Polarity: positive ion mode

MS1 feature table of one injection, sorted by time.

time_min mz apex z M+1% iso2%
1.45 209.948 2.0e0 - - -
1.46 123.010 1.5e1 - - -
1.46 203.050 6.1e0 - - -
1.47 141.022 3.7e1 - - -
1.47 405.990 3.1e1 - - -
1.48 143.036 3.1e1 - - -
1.48 452.002 2.1e1 - - -
1.48 463.988 1.3e1 - - -
1.49 293.577 1.5e1 - - -
1.49 545.138 1.5e1 - - -
1.49 391.018 1.4e1 - - -
1.49 148.065 1.3e1 - - -
1.49 189.042 1.1e1 - - -
1.49 115.043 7.8e0 - - -
1.50 409.024 3.4e1 - - -
1.50 407.037 1.0e1 - - -
1.50 443.991 5.1e0 - - -
1.51 147.033 3.5e1 - - -
1.51 201.959 2.8e1 - - -
1.51 335.952 3.2e1 - - -
1.51 143.962 1.6e1 - - -
1.52 229.159 3.6e1 - - -
1.53 348.068 2.0e1 - - -
1.53 166.075 5.1e0 - - -
1.54 133.053 4.1e0 - - -
1.55 114.972 1.1e1 - - -
1.55 223.060 3.0e0 - - -
1.56 140.009 3.0e0 - - -
1.56 544.173 6.6e0 - - -
1.57 113.969 2.6e1 - - -
1.58 130.050 3.3e1 - - -
1.58 104.113 8.1e0 - - -
1.59 115.970 4.1e0 - - -
1.60 338.093 9.1e0 - - -
1.62 316.906 2.0e0 - - -
1.62 211.967 2.6e1 - - -
1.62 322.590 1.7e1 - - -
1.62 568.142 3.0e0 - - -
1.64 106.050 3.0e0 - - -
1.65 143.965 1.2e1 - - -
